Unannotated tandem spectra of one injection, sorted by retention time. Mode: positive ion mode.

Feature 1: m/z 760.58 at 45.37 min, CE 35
343.45 9
353.36 5
417.23 4
444.54 3
450.41 13
455.34 29
478.15 11
479.37 8
480.54 4
482.63 17
496.26 24
497.12 14
498.30 46
502.40 8
503.24 31
504.10 40
520.34 7
521.34 10
547.21 18
575.48 100
598.25 4
610.33 5
617.67 8
619.55 13
625.51 18
668.34 15
734.95 4
737.54 4
743.43 9

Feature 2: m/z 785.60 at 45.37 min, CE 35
283.46 5
319.53 10
320.51 5
375.44 14
387.22 4
388.44 13
443.41 6
455.08 18
471.31 9
478.40 23
479.39 15
492.44 5
502.44 87
503.36 29
504.49 13
505.54 38
516.82 8
521.48 5
522.37 24
523.51 20
524.57 5
549.06 5
553.45 100
558.52 9
572.63 5
591.89 9
600.53 6
602.28 21
641.58 7
644.37 82
645.19 25
656.99 5
657.68 6
687.46 5
729.68 11
739.75 6

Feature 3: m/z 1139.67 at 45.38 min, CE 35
879.42 1
914.50 1
1010.49 4
1053.51 2
1081.51 100
1082.63 3
1111.57 3
1121.52 38
1122.55 2

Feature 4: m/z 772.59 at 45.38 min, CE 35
313.09 17
349.39 6
388.37 15
448.52 6
455.45 6
456.45 5
477.39 4
478.11 8
492.29 37
494.40 12
502.15 94
503.52 13
508.14 6
510.43 59
524.23 9
532.27 7
541.96 41
548.22 31
575.49 5
576.48 9
584.82 10
589.47 14
630.25 4
631.50 100
634.90 5
643.84 4
652.33 5
674.48 9
695.45 14
709.57 8
727.41 9
736.48 14
746.43 6
750.57 11
754.52 21
759.14 7

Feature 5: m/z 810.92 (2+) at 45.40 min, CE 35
308.23 2
396.26 1
421.26 2
456.30 2
538.40 1
609.28 1
658.24 1
666.03 14
671.42 2
679.77 29
680.43 22
682.08 1
722.61 14
727.87 9
736.51 100
737.39 10
780.68 2
788.03 20
788.99 3
792.66 2
793.31 7
793.94 3
801.63 2
994.43 5
995.50 1
1065.41 7
1066.44 3
1067.60 1
1136.65 1
1164.53 19
1165.53 8
1166.48 2
1221.56 8
1222.58 5
1358.61 1

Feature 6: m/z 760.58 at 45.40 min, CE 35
338.44 5
449.39 4
454.51 2
457.54 2
478.32 3
480.38 8
483.09 16
488.42 2
496.68 3
497.55 4
499.71 2
503.67 12
504.66 9
521.23 1
544.35 3
547.32 16
558.45 3
575.50 100
577.46 1
578.49 7
614.25 2
619.47 2
661.48 3
662.24 6
672.67 4
733.51 2
742.37 11
744.58 2
747.52 11

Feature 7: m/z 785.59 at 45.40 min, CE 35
319.24 7
387.46 5
388.37 8
420.43 3
435.05 4
455.43 10
478.34 34
492.38 16
493.58 10
502.50 67
503.47 17
505.28 30
517.70 10
520.40 12
521.23 9
522.43 29
523.39 4
528.42 6
529.36 4
553.56 100
575.38 14
576.54 3
600.50 2
602.64 6
604.80 4
618.28 3
643.37 5
644.58 28
646.66 3
647.33 3
649.76 10
656.37 3
657.18 19
687.57 5
692.05 16
739.25 9

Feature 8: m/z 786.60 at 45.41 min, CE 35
306.66 4
311.55 5
331.35 4
376.29 5
387.20 6
388.24 9
421.16 4
448.19 4
450.01 4
478.26 26
479.22 5
492.72 4
494.11 7
502.29 100
503.40 65
504.67 23
505.69 8
506.45 20
521.61 9
524.43 14
526.92 8
553.99 30
557.58 4
601.37 46
609.21 4
644.94 14
645.60 30
646.71 3
657.97 38
658.78 4
688.31 8
705.34 7
709.60 8
739.96 5
742.42 9
768.23 25

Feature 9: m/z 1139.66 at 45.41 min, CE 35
879.45 1
914.63 1
1010.64 4
1053.62 3
1081.55 100
1082.67 3
1111.53 2
1121.56 38
1122.62 1

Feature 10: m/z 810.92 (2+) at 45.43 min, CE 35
308.28 4
421.38 2
439.25 2
456.24 2
538.32 2
555.26 2
626.38 2
657.18 1
666.03 13
666.91 2
671.47 2
680.12 57
690.94 1
722.58 15
723.42 1
727.67 3
728.51 2
736.50 100
737.42 12
780.70 1
787.87 12
788.59 12
793.17 6
793.99 3
801.41 2
802.04 2
994.39 4
995.46 2
1065.41 7
1066.49 4
1147.64 1
1164.48 17
1165.54 11
1166.69 2
1221.52 9
1222.62 4

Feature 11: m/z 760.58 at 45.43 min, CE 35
229.06 4
241.22 6
256.84 5
296.57 20
324.45 6
351.32 5
370.93 40
479.46 28
497.21 22
498.28 42
503.40 33
504.45 6
546.45 5
547.31 20
553.35 85
575.44 100
576.62 8
577.65 7
606.43 5
611.07 12
642.49 17
662.20 9
662.89 6
696.57 8
740.92 11
742.38 10
743.38 20

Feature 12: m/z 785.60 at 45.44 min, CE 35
331.19 5
387.25 9
442.00 3
449.02 8
455.44 3
468.32 3
470.22 3
478.40 17
479.23 5
490.48 4
502.39 100
503.46 20
504.44 8
505.57 4
520.68 6
521.32 4
522.34 5
528.59 16
529.45 4
530.48 4
546.94 6
553.62 26
561.49 5
571.41 5
575.42 14
590.13 4
601.81 3
620.81 4
643.69 21
644.53 25
649.89 3
656.89 4
658.22 11
687.64 5
739.55 11
767.69 3

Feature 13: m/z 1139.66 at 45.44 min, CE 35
914.46 1
1010.55 4
1053.51 3
1081.55 100
1082.53 3
1111.52 3
1121.57 37
1122.61 1

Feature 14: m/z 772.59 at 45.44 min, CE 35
235.40 13
293.30 5
295.25 6
296.50 17
319.31 12
407.58 17
441.11 8
455.33 6
478.49 6
480.51 15
492.65 8
502.31 55
503.34 10
505.10 19
510.41 88
516.90 9
532.13 13
533.59 8
548.14 92
573.99 27
575.49 29
576.37 15
599.39 5
607.39 20
608.70 16
609.74 5
630.63 53
631.63 100
648.06 46
649.15 21
698.52 9
710.65 26
713.07 7
744.34 12
754.25 47
759.27 6

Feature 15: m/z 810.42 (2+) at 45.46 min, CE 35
308.25 2
421.28 1
439.26 2
456.17 2
538.29 2
555.17 1
611.57 1
666.02 13
680.06 52
680.99 7
722.46 9
723.17 6
727.75 5
728.40 1
736.55 100
737.40 10
788.05 21
788.89 4
792.75 3
793.52 8
801.73 2
994.37 4
995.39 2
1037.58 1
1065.42 8
1066.53 5
1136.43 1
1164.50 19
1165.48 10
1166.46 2
1221.52 8
1222.60 4
1223.58 1
1358.58 2

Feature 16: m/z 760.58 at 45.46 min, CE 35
266.11 19
319.24 14
348.92 37
368.31 22
381.18 16
444.09 20
459.47 26
478.19 60
479.26 13
496.09 15
497.20 100
498.53 70
501.98 13
503.16 74
504.38 23
521.82 11
541.54 22
561.23 24
575.32 88
576.02 35
619.31 15
620.46 48
642.03 6
645.39 11
660.26 35
710.54 11
717.33 11
742.28 33
743.38 57

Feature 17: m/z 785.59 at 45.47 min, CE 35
319.35 16
387.41 16
388.48 8
401.23 5
455.36 8
478.11 20
479.21 4
497.38 13
502.45 100
503.68 41
504.61 6
505.53 22
521.58 22
522.47 10
523.49 8
548.47 7
553.38 76
565.32 7
569.76 15
571.23 5
575.56 16
602.61 6
604.76 15
623.32 5
632.55 4
644.46 73
645.54 11
649.98 18
657.25 13
709.51 5
727.55 6
742.43 10
753.63 11
758.62 10
767.60 12
770.59 7

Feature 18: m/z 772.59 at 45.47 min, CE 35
221.65 10
365.34 9
369.20 10
395.42 11
436.46 6
461.04 6
462.96 11
476.60 18
489.30 16
491.91 10
492.81 6
502.33 46
510.41 40
516.17 14
552.53 12
575.31 31
576.68 12
589.70 18
592.27 11
593.15 17
600.48 15
630.51 36
631.47 100
636.35 11
644.12 9
645.72 24
654.92 22
674.69 12
685.22 6
700.70 9
723.23 12
737.51 7
753.32 10
754.35 37
756.16 5
759.55 7

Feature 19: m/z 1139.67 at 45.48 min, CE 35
914.44 1
1010.53 4
1053.50 3
1081.57 100
1082.55 3
1111.61 3
1121.59 38
1122.56 1

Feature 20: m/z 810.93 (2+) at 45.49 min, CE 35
308.19 4
399.26 2
439.04 2
456.28 2
538.37 2
609.39 2
666.07 17
666.96 2
671.57 3
679.85 48
680.49 29
681.39 2
722.57 18
727.79 6
728.74 2
736.39 100
736.99 59
779.16 2
780.24 2
788.01 27
788.90 4
793.09 7
793.88 4
795.11 2
801.77 2
994.43 7
1065.41 11
1066.45 5
1067.52 1
1164.47 23
1165.50 14
1166.45 2
1221.49 14
1222.52 6
1223.54 2
1359.67 2

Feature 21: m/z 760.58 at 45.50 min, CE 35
279.22 6
281.22 3
308.94 6
339.20 7
385.14 5
397.08 8
455.19 3
478.81 12
480.46 21
497.57 56
498.44 4
502.30 11
503.33 29
504.25 24
575.31 100
575.93 3
576.55 3
585.09 8
619.40 23
626.86 17
642.51 5
662.43 7
680.59 2
725.57 6
734.36 11
736.21 10
742.95 11

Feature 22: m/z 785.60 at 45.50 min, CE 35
267.17 3
319.07 6
332.28 3
378.80 6
387.49 5
388.26 4
443.39 5
455.29 5
478.41 20
479.55 3
492.41 10
493.95 7
502.37 100
503.42 14
504.56 15
505.35 12
520.48 6
521.52 24
522.60 14
523.23 7
529.29 8
553.66 48
575.65 7
589.48 4
590.34 4
600.35 7
602.78 3
623.01 3
644.48 78
649.98 14
651.45 5
657.37 8
687.17 8
739.84 5
767.64 23
785.58 3

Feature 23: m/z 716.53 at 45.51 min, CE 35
575.42 100

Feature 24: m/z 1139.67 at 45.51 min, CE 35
914.41 1
1010.58 4
1053.49 3
1081.52 100
1082.57 5
1111.60 3
1121.60 39
1122.53 1

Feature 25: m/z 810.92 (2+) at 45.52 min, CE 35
308.40 2
439.06 3
456.18 4
538.35 1
555.20 2
626.33 2
664.38 1
666.01 11
667.03 2
670.93 1
680.07 50
680.89 9
722.68 12
723.62 1
727.27 2
727.94 3
736.55 100
737.42 7
788.03 13
788.86 4
791.38 1
793.20 7
794.01 4
802.12 1
994.38 5
995.36 2
1065.42 8
1066.41 3
1067.46 1
1164.50 17
1165.47 11
1166.58 2
1221.52 8
1222.59 4
1358.63 1
1359.70 1

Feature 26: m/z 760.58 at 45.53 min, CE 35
371.01 11
391.30 26
478.56 10
479.48 6
480.51 18
497.26 6
498.39 3
501.36 15
502.62 25
504.44 22
520.62 8
521.24 9
528.88 4
531.07 6
547.22 8
575.09 40
575.75 100
609.17 7
619.29 4
620.47 7
631.59 11
662.54 35
723.16 5
729.44 4
735.31 17
743.00 20
747.37 5

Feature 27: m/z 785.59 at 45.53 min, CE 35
319.23 5
320.68 7
335.20 5
387.32 20
388.55 10
421.05 9
471.38 5
478.23 22
479.72 6
492.98 5
498.01 6
500.21 19
502.43 100
503.41 48
504.49 44
505.13 9
518.12 5
520.51 16
521.41 11
522.19 19
553.39 69
575.64 11
590.62 10
601.42 10
602.49 10
631.49 8
644.30 87
645.01 17
686.68 9
699.96 6
729.31 11
739.70 24
752.29 6
757.62 9
758.27 17
767.55 8

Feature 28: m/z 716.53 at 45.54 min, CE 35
575.44 100

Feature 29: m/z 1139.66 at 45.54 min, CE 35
914.55 1
1010.59 5
1053.56 3
1081.53 100
1082.64 3
1111.56 3
1121.59 40
1122.49 1

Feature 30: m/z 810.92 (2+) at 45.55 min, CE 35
308.31 2
439.21 1
456.23 2
478.34 1
533.45 1
538.26 2
555.22 1
611.27 2
626.27 1
666.00 15
671.26 2
680.07 52
680.96 6
722.63 15
727.67 5
728.42 1
736.55 100
737.36 10
780.51 1
788.10 20
788.98 2
793.23 5
794.03 4
801.65 3
994.42 4
1065.53 8
1066.49 6
1067.71 1
1147.79 1
1164.46 18
1165.48 10
1166.50 3
1181.61 1
1221.49 7
1222.52 6
1358.52 1

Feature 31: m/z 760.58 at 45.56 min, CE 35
239.40 9
265.01 8
282.98 8
309.04 4
332.15 4
401.20 12
446.32 5
456.33 15
478.53 7
480.44 13
486.19 8
496.22 9
497.47 57
498.44 14
502.76 28
503.48 56
521.68 12
547.00 22
551.39 27
561.00 8
561.94 22
575.59 100
577.61 24
598.61 13
607.18 11
619.55 25
648.97 25
662.43 22
716.24 17
732.61 14
734.81 16
740.26 17
742.34 5
743.68 9

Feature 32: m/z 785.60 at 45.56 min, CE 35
319.21 5
349.12 6
376.73 8
388.56 11
439.37 7
456.20 5
467.29 6
471.95 12
478.50 40
479.36 8
492.31 23
494.15 9
502.46 100
503.38 22
504.44 17
505.13 9
520.46 21
521.46 32
522.65 14
523.50 17
528.31 15
553.36 49
574.42 5
575.63 10
621.21 8
643.34 30
644.50 89
649.46 15
653.96 7
657.22 56
687.35 19
718.74 11
738.12 5
739.63 10
741.77 16
767.37 13

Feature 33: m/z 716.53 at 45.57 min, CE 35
575.42 100

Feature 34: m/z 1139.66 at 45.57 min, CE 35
1010.47 4
1053.59 2
1081.53 100
1082.60 3
1111.60 3
1121.55 37

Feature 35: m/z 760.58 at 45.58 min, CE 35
241.26 7
312.33 2
327.08 2
336.25 3
338.77 6
349.41 9
394.22 5
419.50 9
454.33 2
455.47 4
478.07 15
479.37 6
480.49 22
497.61 5
498.27 1
502.17 2
503.56 28
504.43 5
505.38 4
521.49 3
522.43 8
531.15 4
547.08 10
560.10 6
575.42 100
576.33 4
577.35 25
591.26 8
604.49 3
619.29 5
662.85 10
670.26 9
723.65 5
742.23 7
743.81 4

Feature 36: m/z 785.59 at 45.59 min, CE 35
319.46 5
369.47 4
386.43 2
387.54 18
388.48 7
455.27 9
478.42 18
479.39 4
494.50 3
502.40 50
503.48 6
504.40 7
505.55 4
506.82 4
518.32 3
520.44 14
521.35 3
548.01 5
553.38 100
588.37 2
600.37 3
643.50 6
644.48 15
645.44 12
649.80 8
654.38 6
656.68 7
657.67 11
673.40 3
686.44 4
726.67 4
742.50 4
749.09 4
753.71 5
767.57 5
771.50 5

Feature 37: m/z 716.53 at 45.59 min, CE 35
575.45 100

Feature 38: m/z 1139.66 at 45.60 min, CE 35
879.45 1
914.53 1
1010.57 3
1053.57 3
1081.52 100
1082.58 5
1111.56 3
1121.57 40
1122.62 1

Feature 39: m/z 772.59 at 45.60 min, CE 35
339.43 9
456.85 8
472.45 8
478.23 20
479.47 10
487.40 8
492.24 18
500.38 17
502.30 100
502.94 7
505.36 14
510.19 53
515.17 7
538.76 8
548.05 53
548.78 11
553.47 30
570.29 13
575.55 24
588.51 15
594.37 14
607.86 10
612.21 7
629.96 16
631.15 75
631.77 49
633.75 20
674.51 20
685.35 9
709.68 7
729.19 7
737.52 18
749.51 15
753.94 41
755.02 6
759.33 15

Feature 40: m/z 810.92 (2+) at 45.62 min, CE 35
251.27 1
308.29 2
421.16 1
439.20 2
456.35 2
538.26 2
555.11 2
626.31 2
666.04 13
666.82 2
671.16 2
680.04 48
680.98 5
688.38 1
722.62 14
723.47 3
727.57 5
728.30 1
736.58 100
737.47 8
787.83 8
788.67 10
793.05 8
794.04 4
801.32 2
994.56 4
995.70 3
1065.33 9
1066.44 4
1164.51 20
1165.49 10
1166.64 2
1221.51 5
1222.51 5
1223.56 2
1358.66 2

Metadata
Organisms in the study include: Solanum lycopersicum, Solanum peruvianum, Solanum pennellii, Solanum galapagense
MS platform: LTQ-FT (Thermo Fisher Scientific)
Sample: cultivar: Furikoma; tissue: fruit; organism: Solanum lycopersicum
Dataset: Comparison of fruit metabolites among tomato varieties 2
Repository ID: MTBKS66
